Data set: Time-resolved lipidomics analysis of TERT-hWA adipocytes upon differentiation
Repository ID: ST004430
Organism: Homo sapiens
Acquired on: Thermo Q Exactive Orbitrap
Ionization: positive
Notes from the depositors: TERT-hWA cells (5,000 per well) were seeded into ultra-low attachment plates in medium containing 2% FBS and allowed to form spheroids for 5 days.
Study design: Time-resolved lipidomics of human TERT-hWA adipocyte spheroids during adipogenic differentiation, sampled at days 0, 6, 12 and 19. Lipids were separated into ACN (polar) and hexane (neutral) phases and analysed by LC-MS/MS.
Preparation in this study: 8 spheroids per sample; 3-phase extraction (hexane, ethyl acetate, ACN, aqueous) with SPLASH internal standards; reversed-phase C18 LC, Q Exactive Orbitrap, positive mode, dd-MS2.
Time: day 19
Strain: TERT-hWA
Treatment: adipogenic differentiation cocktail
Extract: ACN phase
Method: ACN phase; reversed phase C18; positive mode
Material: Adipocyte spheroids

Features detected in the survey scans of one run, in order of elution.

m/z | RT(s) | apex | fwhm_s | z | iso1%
320.207 | 427 | 5.0e4 | 334 | - | -
393.288 | 427 | 4.3e4 | 125 | - | -
348.239 | 427 | 4.2e4 | 144 | - | -
404.265 | 427 | 3.8e4 | 229 | - | -
400.233 | 427 | 2.9e4 | 37 | - | -
478.845 | 430 | 1.5e5 | 369 | - | -
336.238 | 430 | 4.2e4 | 211 | - | -
344.207 | 430 | 2.9e4 | 98 | - | -
804.265 | 433 | 1.0e5 | 11 | 1 | 78
581.230 | 433 | 7.5e4 | 27 | - | -
582.227 | 433 | 5.3e4 | 19 | - | -
371.102 | 433 | 5.1e4 | 40 | - | -
427.847 | 433 | 3.4e4 | 165 | - | -
328.249 | 433 | 3.1e4 | 61 | - | -
326.269 | 433 | 2.7e4 | 19 | - | -
647.424 | 435 | 1.6e5 | 11 | - | -
710.492 | 435 | 1.2e5 | 11 | - | -
420.405 | 435 | 8.8e4 | 43 | - | -
468.816 | 435 | 4.1e4 | 305 | - | -
628.195 | 435 | 4.0e4 | 66 | - | -
340.212 | 435 | 3.2e4 | 67 | - | -
252.181 | 435 | 2.8e4 | 11 | - | -
1159.686 | 438 | 1.4e5 | 13 | 1 | 83
1138.758 | 438 | 9.8e4 | 11 | 1 | 74
1143.713 | 438 | 8.0e4 | 11 | - | -
448.400 | 438 | 5.7e4 | 37 | - | -
486.798 | 438 | 2.9e4 | 45 | - | -
362.363 | 438 | 2.8e4 | 32 | - | -
676.492 | 441 | 1.2e5 | 29 | - | -
631.492 | 441 | 4.5e4 | 19 | - | -
604.791 | 441 | 3.5e4 | 211 | - | -
358.332 | 441 | 3.3e4 | 21 | - | -
352.248 | 441 | 2.9e4 | 75 | - | -
376.379 | 443 | 5.5e4 | 43 | - | -
468.891 | 443 | 3.6e4 | 141 | - | -
431.238 | 443 | 3.5e4 | 21 | - | -
777.813 | 443 | 3.5e4 | 72 | - | -
844.795 | 443 | 3.4e4 | 168 | - | -
418.810 | 443 | 3.0e4 | 37 | - | -
520.437 | 446 | 9.4e4 | 50 | 1 | 40
534.453 | 446 | 8.8e4 | 50 | - | -
437.876 | 446 | 8.8e4 | 342 | - | -
446.888 | 446 | 5.7e4 | 320 | - | -
615.488 | 446 | 4.0e4 | 253 | - | -
322.295 | 446 | 3.2e4 | 50 | - | -
368.872 | 446 | 3.2e4 | 50 | - | -
582.863 | 446 | 3.0e4 | 69 | - | -
311.184 | 446 | 3.0e4 | 24 | - | -
257.100 | 446 | 3.0e4 | 32 | - | -
915.670 | 449 | 1.8e5 | 21 | 1 | 57
534.395 | 449 | 1.2e5 | 11 | 1 | 47
510.356 | 449 | 8.3e4 | 40 | - | -
830.808 | 449 | 3.0e4 | 27 | - | -
536.879 | 449 | 2.8e4 | 13 | - | -
859.607 | 451 | 1.2e5 | 37 | 1 | 56
651.868 | 451 | 4.9e4 | 173 | - | -
709.826 | 451 | 3.9e4 | 259 | - | -
427.380 | 451 | 3.1e4 | 16 | - | -
828.811 | 454 | 7.9e4 | 254 | - | -
271.033 | 454 | 6.4e4 | 342 | - | -
600.521 | 454 | 4.5e4 | 11 | - | -
400.904 | 454 | 4.0e4 | 146 | - | -
620.776 | 454 | 3.5e4 | 117 | - | -
492.886 | 454 | 3.2e4 | 37 | - | -
469.365 | 454 | 3.2e4 | 24 | - | -
273.139 | 454 | 2.7e4 | 27 | - | -
489.876 | 454 | 2.7e4 | 16 | - | -
605.476 | 457 | 9.4e4 | 13 | - | -
626.845 | 457 | 7.2e4 | 315 | - | -
762.821 | 457 | 4.2e4 | 165 | - | -
692.836 | 459 | 1.6e5 | 246 | - | -
472.438 | 459 | 5.8e4 | 32 | - | -
495.834 | 459 | 3.2e4 | 93 | - | -
385.184 | 459 | 3.2e4 | 50 | - | -
974.815 | 459 | 3.1e4 | 50 | - | -
820.780 | 459 | 3.1e4 | 16 | - | -
490.870 | 462 | 1.2e5 | 320 | - | -
583.880 | 462 | 6.5e4 | 280 | - | -
431.918 | 462 | 6.4e4 | 345 | - | -
499.905 | 462 | 5.0e4 | 315 | - | -
374.254 | 462 | 3.0e4 | 24 | - | -
327.382 | 462 | 2.9e4 | 37 | - | -
447.905 | 464 | 1.2e5 | 307 | - | -
818.782 | 464 | 4.9e4 | 171 | - | -
563.822 | 464 | 3.4e4 | 16 | - | -
606.788 | 464 | 3.0e4 | 32 | - | -
541.451 | 464 | 2.8e4 | 37 | - | -
548.468 | 467 | 1.5e5 | 40 | 1 | 34
778.539 | 467 | 9.8e4 | 21 | - | -
307.190 | 467 | 5.2e4 | 45 | - | -
964.786 | 467 | 4.3e4 | 74 | - | -
752.791 | 467 | 4.1e4 | 88 | - | -
834.766 | 467 | 4.0e4 | 53 | - | -
375.067 | 467 | 3.9e4 | 235 | - | -
476.906 | 467 | 2.8e4 | 48 | - | -
314.233 | 467 | 2.5e4 | 32 | - | -
640.834 | 470 | 7.1e4 | 363 | - | -
641.838 | 470 | 5.7e4 | 237 | - | -
694.833 | 470 | 5.5e4 | 302 | - | -
684.804 | 470 | 5.1e4 | 235 | - | -
906.827 | 470 | 4.8e4 | 232 | - | -
514.876 | 470 | 4.6e4 | 294 | - | -
564.816 | 470 | 3.1e4 | 16 | - | -
320.244 | 470 | 2.7e4 | 24 | - | -
284.222 | 470 | 2.6e4 | 16 | - | -
463.320 | 472 | 7.6e4 | 48 | 1 | 46
728.523 | 472 | 6.6e4 | 24 | 1 | 44
764.545 | 472 | 5.1e4 | 13 | - | -
567.892 | 472 | 3.9e4 | 229 | - | -
340.212 | 472 | 2.5e4 | 21 | - | -
499.319 | 475 | 1.6e5 | 32 | 1 | 30
281.165 | 475 | 2.9e4 | 32 | - | -
497.259 | 475 | 2.6e4 | 11 | - | -
853.482 | 478 | 1.3e5 | 13 | - | -
589.390 | 478 | 9.6e4 | 11 | - | -
575.504 | 478 | 9.3e4 | 13 | - | -
857.516 | 478 | 8.3e4 | 13 | - | -
835.535 | 478 | 6.1e4 | 11 | - | -
879.498 | 478 | 5.8e4 | 11 | - | -
448.437 | 478 | 4.9e4 | 27 | - | -
343.173 | 478 | 3.3e4 | 50 | - | -
257.100 | 478 | 2.9e4 | 16 | - | -
618.450 | 480 | 7.0e4 | 11 | - | -
288.956 | 480 | 3.6e4 | 128 | - | -
317.136 | 480 | 3.1e4 | 13 | - | -
702.537 | 480 | 3.0e4 | 45 | - | -
460.307 | 480 | 2.6e4 | 11 | - | -
902.577 | 483 | 9.9e4 | 13 | - | -
881.516 | 483 | 6.4e4 | 11 | - | -
381.342 | 483 | 2.4e4 | 16 | - | -
462.147 | 486 | 5.0e4 | 211 | - | -
838.839 | 488 | 7.8e4 | 243 | - | -
662.512 | 488 | 3.5e4 | 11 | - | -
552.789 | 488 | 2.8e4 | 13 | - | -
325.200 | 488 | 2.5e4 | 29 | - | -
544.458 | 491 | 1.8e5 | 21 | 1 | 39
804.555 | 491 | 1.6e5 | 21 | 1 | 51
760.514 | 491 | 5.3e4 | 35 | - | -
381.189 | 491 | 3.2e4 | 35 | - | -
756.480 | 494 | 1.6e5 | 16 | 1 | 41
778.462 | 494 | 9.1e4 | 13 | - | -
537.356 | 494 | 8.8e4 | 21 | - | -
686.183 | 496 | 1.6e5 | 13 | 1 | 61
738.530 | 496 | 5.9e4 | 13 | - | -
784.514 | 496 | 4.4e4 | 13 | - | -
295.116 | 496 | 3.1e4 | 96 | - | -
405.335 | 496 | 2.9e4 | 16 | - | -
279.180 | 496 | 2.9e4 | 21 | - | -
400.234 | 496 | 2.8e4 | 29 | - | -
393.340 | 499 | 5.6e4 | 24 | - | -
431.239 | 499 | 3.5e4 | 112 | - | -
273.139 | 499 | 3.2e4 | 37 | - | -
330.170 | 499 | 2.7e4 | 32 | - | -
654.248 | 502 | 1.6e5 | 19 | 1 | 62
445.335 | 502 | 5.0e4 | 13 | - | -
483.292 | 502 | 4.5e4 | 11 | - | -
886.769 | 502 | 3.7e4 | 90 | - | -
378.901 | 504 | 6.5e4 | 320 | - | -
475.379 | 504 | 5.5e4 | 37 | - | -
371.101 | 504 | 4.0e4 | 19 | - | -
352.103 | 504 | 3.6e4 | 45 | - | -
337.235 | 504 | 3.4e4 | 160 | - | -
495.834 | 504 | 3.0e4 | 19 | - | -
366.264 | 504 | 2.8e4 | 35 | - | -
830.577 | 507 | 8.8e4 | 11 | - | -
548.829 | 507 | 7.4e4 | 355 | - | -
497.361 | 507 | 5.1e4 | 32 | - | -
430.390 | 507 | 2.8e4 | 35 | - | -
497.259 | 510 | 2.7e4 | 16 | - | -
271.190 | 510 | 2.7e4 | 24 | - | -
576.466 | 512 | 1.5e5 | 13 | - | -
724.508 | 512 | 1.1e5 | 19 | 1 | 51
408.919 | 512 | 3.8e4 | 160 | - | -
719.855 | 512 | 3.6e4 | 146 | - | -
259.206 | 512 | 3.2e4 | 56 | - | -
754.529 | 515 | 1.2e5 | 27 | - | -
569.386 | 515 | 6.7e4 | 13 | - | -
679.450 | 515 | 5.8e4 | 13 | - | -
888.497 | 515 | 5.7e4 | 16 | - | -
696.476 | 515 | 5.2e4 | 11 | - | -
399.251 | 515 | 3.9e4 | 91 | - | -
803.543 | 518 | 4.1e4 | 45 | - | -
704.587 | 518 | 3.6e4 | 13 | - | -
327.382 | 518 | 3.4e4 | 75 | - | -
807.573 | 520 | 4.9e4 | 35 | - | -
546.344 | 520 | 3.8e4 | 91 | - | -
294.192 | 520 | 3.2e4 | 56 | - | -
732.456 | 523 | 1.3e5 | 13 | 1 | 47
794.492 | 523 | 8.6e4 | 24 | 1 | 58
874.558 | 523 | 8.5e4 | 21 | 1 | 50
800.443 | 523 | 7.7e4 | 11 | - | -
768.495 | 523 | 5.9e4 | 16 | - | -
390.249 | 523 | 4.9e4 | 337 | - | -
404.410 | 523 | 4.5e4 | 24 | - | -
420.260 | 523 | 4.5e4 | 227 | - | -
268.176 | 523 | 3.9e4 | 176 | - | -
360.238 | 523 | 3.8e4 | 245 | - | -
704.459 | 523 | 3.7e4 | 13 | - | -
723.543 | 523 | 3.5e4 | 13 | - | -
302.233 | 523 | 3.5e4 | 278 | - | -
292.212 | 523 | 3.4e4 | 203 | - | -
313.236 | 523 | 3.4e4 | 149 | - | -
339.289 | 523 | 3.3e4 | 19 | - | -
330.228 | 523 | 3.0e4 | 30 | - | -
340.212 | 523 | 2.9e4 | 16 | - | -
854.513 | 526 | 1.6e5 | 13 | - | -
787.620 | 526 | 1.2e5 | 11 | - | -
922.501 | 526 | 1.0e5 | 13 | - | -
633.507 | 526 | 7.7e4 | 11 | - | -
990.488 | 526 | 7.5e4 | 11 | - | -
569.542 | 526 | 7.2e4 | 11 | - | -
299.147 | 526 | 4.8e4 | 272 | - | -
299.258 | 526 | 4.4e4 | 189 | - | -
290.160 | 526 | 3.7e4 | 149 | - | -
560.424 | 526 | 3.4e4 | 38 | - | -
608.468 | 528 | 6.0e4 | 11 | - | -
778.538 | 528 | 5.1e4 | 35 | - | -
392.266 | 528 | 3.6e4 | 43 | - | -
276.181 | 528 | 3.4e4 | 224 | - | -
308.207 | 531 | 3.3e4 | 75 | - | -
480.159 | 531 | 3.2e4 | 22 | - | -
278.269 | 534 | 3.8e4 | 144 | - | -
348.238 | 534 | 3.8e4 | 32 | - | -
316.176 | 534 | 3.2e4 | 67 | - | -
792.577 | 536 | 1.2e5 | 19 | 1 | 44
481.473 | 536 | 6.9e4 | 19 | - | -
334.223 | 536 | 6.4e4 | 417 | - | -
261.110 | 536 | 5.6e4 | 280 | - | -
603.406 | 536 | 4.3e4 | 11 | - | -
295.227 | 536 | 4.3e4 | 197 | - | -
381.189 | 536 | 3.6e4 | 61 | - | -
536.803 | 536 | 3.3e4 | 53 | - | -
283.176 | 536 | 2.9e4 | 40 | - | -
268.155 | 539 | 4.6e4 | 366 | - | -
411.173 | 539 | 3.9e4 | 173 | - | -
297.169 | 539 | 3.1e4 | 35 | - | -
385.874 | 539 | 2.7e4 | 19 | - | -
366.264 | 542 | 3.1e4 | 38 | - | -
319.285 | 542 | 2.7e4 | 16 | - | -
885.548 | 545 | 5.8e4 | 11 | - | -
329.158 | 545 | 5.3e4 | 267 | - | -
499.290 | 545 | 4.7e4 | 16 | - | -
793.541 | 545 | 4.6e4 | 11 | - | -
380.280 | 545 | 4.3e4 | 288 | - | -
414.313 | 545 | 4.2e4 | 99 | - | -
356.910 | 545 | 3.3e4 | 35 | - | -
397.184 | 545 | 2.6e4 | 24 | - | -
278.132 | 547 | 3.1e4 | 27 | - | -
280.249 | 547 | 2.6e4 | 27 | - | -
672.526 | 550 | 3.3e4 | 22 | - | -
348.826 | 552 | 3.2e4 | 48 | - | -
904.592 | 555 | 1.2e5 | 13 | 1 | 53
760.823 | 555 | 1.2e5 | 248 | - | -
688.525 | 555 | 6.3e4 | 51 | - | -
332.244 | 555 | 3.1e4 | 13 | - | -
283.116 | 555 | 3.0e4 | 48 | - | -
421.889 | 555 | 3.0e4 | 16 | - | -
312.326 | 555 | 2.6e4 | 19 | - | -
573.851 | 558 | 6.7e4 | 291 | - | -
745.558 | 558 | 6.5e4 | 24 | - | -
348.991 | 558 | 4.8e4 | 221 | - | -
629.373 | 558 | 4.3e4 | 11 | - | -
504.500 | 558 | 4.0e4 | 11 | - | -
369.189 | 558 | 3.9e4 | 205 | - | -
766.780 | 558 | 3.6e4 | 45 | - | -
337.235 | 558 | 3.6e4 | 56 | - | -
285.131 | 560 | 4.9e4 | 254 | - | -
293.173 | 560 | 4.2e4 | 256 | - | -
402.825 | 560 | 3.4e4 | 32 | - | -
340.931 | 560 | 3.2e4 | 101 | - | -
538.801 | 560 | 3.2e4 | 21 | - | -
427.847 | 560 | 3.0e4 | 29 | - | -
281.136 | 560 | 2.9e4 | 35 | - | -
279.180 | 560 | 2.6e4 | 27 | - | -
766.561 | 563 | 7.4e4 | 13 | - | -
788.545 | 563 | 4.8e4 | 11 | - | -
635.880 | 563 | 3.5e4 | 27 | - | -
280.838 | 563 | 3.5e4 | 48 | - | -
495.834 | 563 | 2.9e4 | 29 | - | -
974.814 | 563 | 2.9e4 | 16 | - | -
554.479 | 566 | 1.5e5 | 11 | - | -
646.482 | 566 | 8.8e4 | 19 | 1 | 46
760.202 | 566 | 7.7e4 | 16 | - | -
714.544 | 566 | 5.6e4 | 37 | - | -
964.786 | 566 | 4.0e4 | 48 | - | -
776.807 | 566 | 3.7e4 | 56 | - | -
330.301 | 566 | 2.9e4 | 51 | - | -
784.511 | 568 | 1.4e5 | 19 | 1 | 39
757.445 | 568 | 1.4e5 | 11 | 1 | 58
572.489 | 568 | 1.0e5 | 13 | - | -
672.497 | 568 | 8.7e4 | 29 | 1 | 39
297.185 | 568 | 8.0e4 | 11 | - | -
565.388 | 568 | 7.8e4 | 13 | - | -
806.493 | 568 | 6.8e4 | 19 | - | -
271.116 | 568 | 6.2e4 | 299 | - | -
666.604 | 568 | 4.9e4 | 16 | - | -
295.116 | 568 | 4.1e4 | 69 | - | -
339.142 | 568 | 4.0e4 | 131 | - | -
828.475 | 568 | 4.0e4 | 11 | - | -
283.152 | 568 | 3.9e4 | 243 | - | -
719.855 | 568 | 3.8e4 | 51 | - | -
252.998 | 568 | 3.6e4 | 202 | - | -
832.586 | 571 | 1.5e5 | 24 | 1 | 49
592.458 | 571 | 1.4e5 | 11 | - | -
735.463 | 571 | 7.6e4 | 11 | - | -
640.588 | 571 | 5.1e4 | 19 | - | -
399.179 | 571 | 4.2e4 | 232 | - | -
385.184 | 571 | 4.1e4 | 88 | - | -
367.173 | 571 | 3.4e4 | 51 | - | -
381.341 | 571 | 3.0e4 | 29 | - | -
606.788 | 571 | 3.0e4 | 27 | - | -
391.108 | 574 | 4.3e4 | 152 | - | -
321.206 | 574 | 2.7e4 | 16 | - | -
682.807 | 576 | 7.6e4 | 312 | - | -
750.795 | 576 | 6.7e4 | 280 | - | -
327.142 | 576 | 4.9e4 | 246 | - | -
651.868 | 576 | 4.6e4 | 53 | - | -
818.782 | 576 | 4.2e4 | 53 | - | -
352.103 | 576 | 3.5e4 | 43 | - | -
317.136 | 576 | 3.2e4 | 35 | - | -
476.906 | 576 | 2.7e4 | 11 | - | -
702.864 | 579 | 1.8e5 | 246 | - | -
770.852 | 579 | 1.2e5 | 240 | - | -
896.798 | 579 | 5.9e4 | 157 | - | -
698.793 | 579 | 3.9e4 | 51 | - | -
323.147 | 579 | 3.7e4 | 154 | - | -
558.858 | 582 | 9.2e4 | 320 | - | -
311.147 | 582 | 6.8e4 | 160 | - | -
716.558 | 582 | 5.8e4 | 35 | - | -
264.929 | 582 | 5.8e4 | 315 | - | -
690.543 | 582 | 5.4e4 | 29 | - | -
350.987 | 582 | 4.7e4 | 221 | - | -
886.769 | 582 | 3.6e4 | 32 | - | -
283.226 | 582 | 3.3e4 | 154 | - | -
295.152 | 584 | 4.6e4 | 237 | - | -
781.643 | 584 | 4.4e4 | 13 | - | -
271.153 | 584 | 3.4e4 | 53 | - | -
714.508 | 587 | 1.1e5 | 13 | - | -
702.541 | 587 | 8.7e4 | 46 | - | -
388.255 | 587 | 5.0e4 | 256 | - | -
253.142 | 587 | 4.3e4 | 256 | - | -
722.511 | 590 | 1.7e5 | 11 | 1 | 43
793.544 | 590 | 1.6e5 | 24 | 1 | 47
796.525 | 590 | 7.4e4 | 24 | - | -
964.590 | 590 | 6.1e4 | 14 | - | -
299.258 | 590 | 4.7e4 | 59 | - | -
330.264 | 590 | 4.6e4 | 166 | - | -
330.170 | 590 | 3.6e4 | 64 | - | -
746.592 | 593 | 1.9e5 | 13 | 2 | 53
834.601 | 593 | 1.6e5 | 22 | 1 | 60
830.566 | 593 | 1.5e5 | 24 | 1 | 45
776.605 | 593 | 1.2e5 | 19 | - | -
880.482 | 593 | 1.2e5 | 30 | 1 | 74
1123.856 | 593 | 9.8e4 | 11 | - | -
738.592 | 593 | 9.5e4 | 19 | - | -
759.627 | 593 | 9.4e4 | 13 | - | -
896.606 | 593 | 9.3e4 | 24 | - | -
1016.455 | 593 | 7.7e4 | 30 | - | -
729.559 | 593 | 6.3e4 | 13 | - | -
1154.299 | 593 | 6.3e4 | 11 | - | -
541.451 | 593 | 4.0e4 | 91 | - | -
326.254 | 593 | 3.3e4 | 27 | - | -
1026.484 | 595 | 1.7e5 | 24 | 1 | 49
740.044 | 595 | 1.5e5 | 19 | 2 | 104
838.495 | 595 | 1.5e5 | 24 | - | -
1121.314 | 595 | 1.4e5 | 14 | - | -
874.487 | 595 | 1.3e5 | 19 | - | -
856.517 | 595 | 1.1e5 | 16 | 2 | 62
852.503 | 595 | 1.1e5 | 16 | - | -
948.466 | 595 | 8.4e4 | 27 | - | -
733.450 | 595 | 7.9e4 | 13 | 3 | 93
1094.471 | 595 | 6.9e4 | 27 | - | -
872.538 | 595 | 6.8e4 | 22 | - | -
759.088 | 595 | 6.1e4 | 16 | - | -
517.426 | 595 | 5.7e4 | 32 | - | -
742.029 | 595 | 5.6e4 | 19 | - | -
788.525 | 598 | 1.7e5 | 22 | 2 | 110
732.429 | 598 | 1.0e5 | 22 | - | -
823.025 | 598 | 8.0e4 | 19 | - | -
432.281 | 598 | 5.8e4 | 27 | - | -
265.180 | 598 | 5.1e4 | 51 | - | -
896.461 | 598 | 5.1e4 | 16 | - | -
730.595 | 598 | 5.0e4 | 14 | - | -
322.295 | 598 | 4.0e4 | 97 | - | -
760.485 | 601 | 1.6e5 | 14 | - | -
393.288 | 601 | 8.4e4 | 95 | - | -
780.045 | 601 | 7.2e4 | 19 | - | -
828.472 | 601 | 7.1e4 | 16 | - | -
664.493 | 601 | 4.9e4 | 14 | - | -
792.426 | 603 | 1.0e5 | 11 | - | -
660.498 | 603 | 9.4e4 | 30 | - | -
734.011 | 603 | 9.1e4 | 11 | - | -
778.498 | 603 | 8.4e4 | 11 | 2 | 133
860.417 | 603 | 5.4e4 | 14 | - | -
276.217 | 603 | 4.6e4 | 251 | - | -
408.311 | 603 | 4.3e4 | 27 | - | -
422.385 | 603 | 3.7e4 | 27 | - | -
745.006 | 606 | 1.6e5 | 11 | - | -
729.593 | 606 | 1.6e5 | 24 | - | -
938.432 | 606 | 1.4e5 | 19 | 1 | 41
